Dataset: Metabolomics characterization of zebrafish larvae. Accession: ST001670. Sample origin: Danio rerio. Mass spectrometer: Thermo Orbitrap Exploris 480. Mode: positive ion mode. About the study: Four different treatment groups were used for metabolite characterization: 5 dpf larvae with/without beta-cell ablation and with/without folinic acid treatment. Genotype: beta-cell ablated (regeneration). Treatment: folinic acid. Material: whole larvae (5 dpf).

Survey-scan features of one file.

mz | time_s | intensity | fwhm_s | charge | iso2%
147.113 | 632 | 3.5e5 | 3 | - | -
114.066 | 634 | 5.9e5 | 9 | - | -
81.045 | 634 | 4.0e5 | 3 | - | -
89.107 | 635 | 4.7e5 | 26 | - | -
369.250 | 637 | 5.7e5 | 6 | 1 | -
161.128 | 637 | 3.8e5 | 9 | 1 | -
399.145 | 637 | 3.4e5 | 9 | 1 | 6
116.071 | 637 | 3.1e5 | 14 | 1 | -
169.095 | 637 | 1.6e5 | 8 | - | -
191.077 | 637 | 1.6e5 | 10 | 1 | 25
104.107 | 637 | 1.6e5 | 108 | - | -
227.655 | 637 | 1.4e5 | 7 | 2 | -
72.081 | 638 | 7.9e5 | 6 | - | -
89.107 | 638 | 6.8e5 | 3 | - | -
272.018 | 638 | 5.6e5 | 25 | - | -
137.103 | 638 | 5.5e5 | 8 | - | -
154.124 | 638 | 5.4e5 | 9 | - | -
84.081 | 638 | 5.3e5 | 12 | 1 | -
102.091 | 638 | 4.5e5 | 13 | 1 | -
90.095 | 638 | 1.9e5 | 10 | - | -
108.105 | 638 | 1.4e5 | 10 | - | -
190.013 | 638 | 1.1e5 | 9 | - | -
229.103 | 638 | 9.3e4 | 10 | - | -
76.088 | 638 | 9.1e4 | 77 | - | -
129.102 | 638 | 9.1e4 | 11 | - | -
154.130 | 638 | 9.0e4 | 7 | - | -
153.120 | 638 | 8.3e4 | 7 | - | -
148.110 | 638 | 8.2e4 | 7 | - | -
204.134 | 638 | 2.7e5 | 53 | - | -
115.087 | 638 | 9.7e4 | 13 | - | -
185.069 | 638 | 9.4e4 | 6 | - | -
508.003 | 638 | 9.3e4 | 48 | - | -
279.686 | 638 | 8.7e4 | 9 | 2 | -
190.144 | 638 | 8.3e4 | 48 | - | -
99.092 | 640 | 1.4e5 | 17 | - | -
175.144 | 640 | 1.4e5 | 8 | - | -
200.185 | 640 | 1.1e5 | 33 | - | -
100.076 | 641 | 8.3e4 | 52 | - | -
74.096 | 642 | 2.3e5 | 61 | - | -
252.144 | 642 | 9.7e4 | 69 | - | -
186.058 | 643 | 1.1e5 | 66 | - | -
199.132 | 643 | 9.3e4 | 8 | - | -
81.045 | 645 | 6.0e5 | 10 | - | -
74.096 | 645 | 2.5e5 | 6 | 1 | -
274.013 | 645 | 2.1e5 | 24 | - | -
325.161 | 645 | 1.3e5 | 8 | 1 | -
188.185 | 645 | 8.0e4 | 30 | - | -
198.190 | 645 | 3.1e5 | 40 | - | -
176.116 | 645 | 1.2e5 | 13 | - | -
197.101 | 645 | 1.1e5 | 14 | - | -
114.066 | 647 | 5.6e5 | 10 | - | -
130.098 | 647 | 4.7e5 | 14 | - | -
184.124 | 647 | 2.1e5 | 14 | - | -
90.091 | 647 | 1.2e5 | 149 | - | -
94.111 | 647 | 1.1e5 | 67 | - | -
138.105 | 647 | 8.0e4 | 15 | - | -
181.170 | 647 | 7.9e4 | 40 | - | -
182.173 | 647 | 3.2e5 | 39 | - | -
199.200 | 647 | 2.1e5 | 37 | - | -
175.123 | 647 | 1.4e5 | 6 | - | -
127.098 | 647 | 1.0e5 | 13 | - | -
189.173 | 648 | 1.0e5 | 37 | - | -
111.055 | 649 | 9.0e4 | 123 | - | -
81.045 | 650 | 6.3e5 | 2 | - | -
81.045 | 652 | 6.0e5 | 3 | - | -
172.153 | 654 | 1.4e5 | 105 | - | -
132.102 | 654 | 1.1e5 | 221 | - | -
97.040 | 654 | 1.0e5 | 210 | - | -
114.066 | 656 | 5.3e5 | 12 | - | -
82.053 | 656 | 1.5e5 | 25 | - | -
88.076 | 657 | 2.9e5 | 215 | - | -
80.037 | 657 | 9.6e4 | 103 | - | -
89.107 | 658 | 6.6e5 | 19 | 1 | -
82.053 | 661 | 1.4e5 | 11 | - | -
74.096 | 662 | 2.6e5 | 120 | - | -
81.045 | 666 | 6.6e5 | 21 | 1 | -
74.097 | 668 | 2.5e5 | 6 | 1 | -
146.980 | 668 | 1.2e5 | 105 | - | -
144.982 | 669 | 2.1e5 | 105 | - | -
255.098 | 670 | 9.9e4 | 126 | - | -
169.170 | 672 | 1.5e5 | 17 | - | -
114.066 | 673 | 5.1e5 | 15 | - | -
89.107 | 674 | 6.3e5 | 73 | - | -
136.062 | 675 | 3.2e5 | 105 | - | -
82.053 | 675 | 1.5e5 | 67 | - | -
194.118 | 677 | 2.8e5 | 145 | - | -
100.112 | 677 | 2.1e5 | 20 | - | -
252.109 | 678 | 1.8e5 | 100 | - | -
81.045 | 684 | 6.4e5 | 28 | - | -
114.066 | 684 | 4.6e5 | 42 | - | -
72.081 | 684 | 5.8e5 | 78 | - | -
155.154 | 690 | 1.3e5 | 147 | - | -
152.118 | 699 | 2.2e5 | 16 | 1 | -
279.093 | 699 | 1.6e5 | 204 | - | -
247.210 | 707 | 8.4e4 | 90 | - | -
100.112 | 711 | 2.2e5 | 98 | - | -
264.217 | 716 | 1.0e5 | 109 | - | -
81.045 | 718 | 6.1e5 | 15 | - | -
246.206 | 719 | 5.6e5 | 102 | - | -
114.066 | 725 | 4.1e5 | 4 | - | -
178.123 | 726 | 1.1e5 | 83 | - | -
170.129 | 729 | 9.8e4 | 113 | - | -
77.091 | 730 | 7.2e5 | 28 | - | -
146.165 | 730 | 2.1e5 | 37 | 1 | -
176.139 | 736 | 2.3e5 | 90 | - | -
140.002 | 737 | 4.3e5 | 18 | - | -
181.028 | 745 | 8.0e5 | 63 | 1 | -
104.992 | 747 | 2.4e5 | 145 | - | -
140.002 | 748 | 5.2e5 | 11 | - | -
199.039 | 750 | 1.6e5 | 57 | - | -
156.042 | 754 | 1.1e5 | 147 | - | -
158.012 | 759 | 3.6e5 | 53 | - | -
195.977 | 759 | 1.1e5 | 47 | - | -
140.002 | 759 | 5.4e5 | 30 | 1 | -
123.055 | 760 | 1.6e5 | 224 | - | -
114.091 | 762 | 1.2e5 | 224 | - | -
199.001 | 763 | 1.1e5 | 57 | - | -
200.023 | 765 | 2.3e5 | 42 | - | -
195.123 | 765 | 1.3e5 | 146 | - | -
186.995 | 768 | 1.8e5 | 145 | - | -
167.048 | 770 | 3.9e5 | 53 | - | -
170.081 | 770 | 2.6e5 | 42 | 1 | -
142.035 | 771 | 5.7e5 | 35 | 1 | -
166.051 | 771 | 2.8e5 | 53 | - | -
160.045 | 772 | 1.4e5 | 34 | - | -
182.066 | 772 | 8.8e4 | 50 | - | -
183.061 | 773 | 6.5e5 | 56 | 1 | 16
284.972 | 773 | 1.8e5 | 51 | - | -
124.024 | 776 | 2.4e5 | 39 | 1 | -
151.096 | 776 | 9.4e4 | 144 | - | -
184.045 | 776 | 4.6e5 | 30 | - | -
114.066 | 776 | 4.3e5 | 55 | - | -
203.086 | 776 | 2.8e5 | 145 | - | -
202.056 | 777 | 1.5e5 | 27 | - | -
135.102 | 777 | 1.4e5 | 55 | - | -
225.072 | 777 | 1.1e5 | 35 | - | -
268.999 | 779 | 2.2e5 | 51 | 1 | -
202.969 | 779 | 1.2e5 | 102 | - | -
179.035 | 779 | 9.9e4 | 57 | - | -
300.946 | 779 | 8.1e4 | 51 | - | -
152.057 | 779 | 2.8e5 | 24 | - | -
268.104 | 779 | 1.8e5 | 24 | - | -
252.109 | 779 | 1.8e5 | 19 | - | -
112.051 | 779 | 1.2e5 | 146 | - | -
144.032 | 779 | 8.0e4 | 32 | - | -
98.071 | 782 | 5.2e5 | 3 | - | -
